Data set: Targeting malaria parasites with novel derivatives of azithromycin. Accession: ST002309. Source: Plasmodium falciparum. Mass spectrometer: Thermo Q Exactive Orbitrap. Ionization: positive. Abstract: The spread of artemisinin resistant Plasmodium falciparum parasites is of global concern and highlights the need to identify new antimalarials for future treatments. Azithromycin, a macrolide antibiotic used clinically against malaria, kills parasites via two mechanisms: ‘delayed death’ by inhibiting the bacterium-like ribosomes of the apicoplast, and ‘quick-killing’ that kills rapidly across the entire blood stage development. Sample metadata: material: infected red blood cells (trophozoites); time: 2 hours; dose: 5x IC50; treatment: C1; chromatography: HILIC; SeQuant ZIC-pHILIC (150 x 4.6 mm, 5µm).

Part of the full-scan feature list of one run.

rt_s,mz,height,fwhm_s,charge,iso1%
902,87.044,1.8e5,15,-,-
905,104.071,2.1e6,15,1,6
908,336.048,2.0e5,13,-,-
909,155.043,1.2e6,15,1,5
910,245.113,8.1e6,14,1,11
911,133.061,3.0e6,14,1,4
912,244.166,1.0e6,26,1,14
912,171.017,9.6e5,18,1,5
912,177.025,2.3e5,14,-,-
923,263.052,1.7e5,12,-,-
931,144.927,1.8e5,38,-,-
932,231.098,5.7e6,14,1,10
938,250.051,6.9e5,55,1,10
940,106.050,3.5e5,14,-,-
942,359.156,2.7e5,15,1,19
948,485.199,7.8e5,18,1,24
948,160.901,3.1e5,26,-,-
949,176.875,3.2e5,14,-,-
951,284.172,5.8e5,19,1,16
956,399.144,5.9e5,7,1,18
964,196.961,4.9e5,11,-,-
964,116.011,3.6e5,6,-,-
964,98.984,3.1e5,10,-,-
971,308.091,5.4e5,21,-,-
974,272.873,1.8e5,27,-,-
978,506.783,1.8e5,19,-,-
980,174.896,5.1e5,60,-,-
982,399.144,6.1e5,13,1,22
982,251.629,2.1e5,13,-,-
984,284.172,3.7e5,32,1,17
988,310.829,2.9e5,28,-,-
1008,250.051,7.1e5,77,1,9
1009,94.930,2.1e5,12,-,-
1012,212.852,2.9e5,66,-,-
1017,176.875,3.5e5,55,-,-
1017,94.930,1.7e5,9,-,-
1026,219.027,9.8e5,12,1,8
1026,198.097,2.7e5,12,1,10
1026,94.930,1.8e5,7,-,-
1031,374.156,3.6e5,15,1,22
1035,94.930,1.9e5,5,-,-
1040,177.050,2.4e5,12,-,-
1042,102.128,4.8e5,36,1,8
1048,242.642,2.0e5,15,2,25
1117,227.677,2.3e5,290,-,-
1118,453.845,2.5e5,441,-,-
1125,308.091,2.5e5,40,-,-
1193,131.118,1.9e5,27,1,4
1193,106.086,1.8e5,33,-,-
1242,179.129,1.9e5,15,2,21
1243,357.249,3.5e5,14,1,19
1261,309.166,1.7e5,28,-,-
1280,203.150,2.7e5,16,1,9
1282,189.160,1.4e6,12,1,9
1318,97.991,1.7e5,102,-,-
1326,133.097,4.2e5,14,1,6
1362,147.113,1.8e6,14,1,7
1362,169.095,1.8e5,15,1,7
1363,130.086,3.1e5,14,1,6
1448,175.119,1.8e6,26,-,-
1649,161.096,1.8e5,23,1,16
1650,239.128,2.0e5,23,-,-
1651,167.034,2.2e5,10,-,-
1652,226.180,3.9e5,23,-,-
1653,212.095,8.7e6,28,1,8
1654,324.217,2.3e5,24,-,-
1656,149.023,1.1e6,29,-,-
1656,199.169,9.6e5,17,-,-
1656,349.265,4.7e5,24,2,45
1656,171.113,2.2e5,25,-,-
1657,116.107,4.9e5,16,-,-
1657,331.002,2.1e5,5,-,-
1658,192.138,1.9e6,23,-,-
1658,111.117,3.2e5,15,-,-
1658,445.918,2.1e5,14,-,-
1659,234.077,6.7e5,28,-,-
1659,430.888,4.4e5,14,-,-
1659,229.191,2.4e5,17,-,-
1659,453.258,2.3e5,6,-,-
1659,212.164,2.3e5,17,-,-
1659,171.149,2.1e5,9,-,-
1660,276.196,1.5e6,18,1,18
1660,158.154,9.8e5,28,-,-
1660,329.005,6.3e5,18,-,-
1660,223.097,3.2e5,36,-,-
1660,432.885,2.8e5,18,-,-
1660,205.086,2.6e5,12,-,-
1661,230.248,3.5e5,14,-,-
1661,129.127,3.1e5,15,-,-
1661,172.133,2.8e5,13,-,-
1661,194.154,2.3e5,16,-,-
1661,273.185,1.9e5,7,-,-
1662,393.312,7.9e5,20,1,27
1662,497.337,7.5e5,20,1,47
1662,217.180,7.0e5,17,1,11
1662,327.008,6.4e5,17,-,-
1662,304.248,5.0e5,17,-,-
1662,142.123,2.9e5,13,-,-
1662,173.081,2.7e5,14,-,-
1662,194.118,2.5e5,18,-,-
1662,287.222,2.1e5,9,-,-
1662,216.196,2.1e5,14,-,-
1662,214.180,2.0e5,7,-,-
1662,160.133,1.8e5,6,-,-
1662,177.055,1.7e5,14,-,-
1663,279.159,2.7e6,25,1,17
1663,243.206,4.0e5,21,-,-
1663,193.142,3.4e5,13,-,-
1663,449.912,3.0e5,10,-,-
1663,356.280,2.3e5,23,-,-
1663,262.165,2.0e5,6,-,-
1664,114.091,4.4e5,20,-,-
1664,249.185,2.5e5,44,-,-
1664,397.284,2.1e5,20,-,-
1664,453.088,1.7e5,7,-,-
1665,217.107,3.9e6,31,1,11
1665,234.134,2.7e6,28,1,11
1665,400.244,4.1e5,21,-,-
1665,310.243,3.5e5,7,-,-
1665,739.625,2.9e5,8,-,-
1665,428.891,2.0e5,14,-,-
1665,200.074,1.7e5,10,-,-
1665,215.165,1.7e5,3,-,-
1666,313.143,4.3e5,18,-,-
1666,447.916,4.0e5,17,-,-
1667,462.350,5.7e5,7,2,56
1667,343.306,3.4e5,4,-,-
1667,163.133,2.5e5,5,-,-
1667,209.165,6.5e5,23,-,-
1667,272.234,5.7e5,32,-,-
1667,130.123,4.2e5,19,-,-
1667,383.217,3.8e5,23,-,-
1668,764.639,2.6e5,14,-,-
1669,738.623,5.9e5,22,-,-
1670,144.138,5.2e6,20,1,8
1671,231.185,6.4e5,23,-,-
1671,227.213,4.0e5,15,-,-
1671,215.175,3.7e5,17,-,-
1671,340.681,3.3e5,4,-,-
1671,744.561,2.6e5,14,-,-
1672,498.402,8.8e5,32,-,-
1672,204.171,2.6e5,10,-,-
1673,227.175,6.2e7,42,-,-
1673,172.170,1.4e6,18,-,-
1673,227.677,9.8e5,22,-,-
1673,229.181,7.1e5,42,-,-
1673,187.144,4.6e5,4,-,-
1674,249.206,4.6e5,14,-,-
1674,401.265,2.4e5,29,-,-
1675,340.294,6.1e5,10,-,-
1675,227.137,5.0e5,16,-,-
1675,100.109,2.2e5,17,-,-
1676,227.199,4.2e5,43,-,-
1676,679.390,3.5e5,8,-,-
1676,340.093,3.4e5,13,-,-
1677,453.344,1.6e8,35,1,27
1677,470.370,4.1e7,31,1,27
1677,228.179,7.6e6,43,-,-
1677,340.190,1.3e6,8,2,37
1677,340.315,6.0e5,23,-,-
1677,100.112,5.4e5,35,-,-
1677,113.334,5.3e5,34,-,-
1677,227.219,5.2e5,14,-,-
1677,340.841,4.2e5,12,-,-
1677,340.804,3.9e5,34,-,-
1677,340.424,3.7e5,15,-,-
1678,682.519,1.2e6,28,1,14
1678,724.570,8.0e5,23,1,41
1678,362.788,5.4e5,28,2,61
1678,453.090,3.4e5,22,-,-
1678,475.325,2.1e6,28,-,-
1678,456.352,9.3e5,31,-,-
1678,453.448,8.4e5,6,-,-
1679,701.493,3.7e6,21,1,45
1679,453.597,2.9e5,22,-,-
1680,472.376,2.0e6,30,1,15
1680,453.292,9.1e5,31,-,-
1681,340.302,1.2e6,32,-,-
1682,341.262,1.6e7,34,-,-
1682,351.250,1.9e6,31,2,47
1682,476.328,5.8e5,21,-,-
1683,340.294,5.7e5,17,-,-
1683,143.118,3.8e5,11,-,-
1683,679.604,3.2e5,14,-,-
1684,464.335,4.1e5,14,-,-
1685,341.764,3.0e6,36,-,-
1685,619.479,3.6e5,15,-,-
1686,696.538,1.2e7,27,1,42
1686,410.326,7.6e5,7,-,-
1686,169.876,1.7e5,27,-,-
1687,340.259,1.7e8,34,2,43
1687,679.511,6.8e7,28,1,42
1687,453.845,3.7e6,32,1,11
1687,453.258,6.2e5,31,-,-
1687,435.332,3.6e5,9,-,-
1687,464.838,1.8e5,11,-,-
1688,331.755,7.7e5,13,-,-
1688,85.064,5.1e5,30,-,-
1688,453.448,4.3e5,7,-,-
1688,352.252,3.3e5,15,-,-
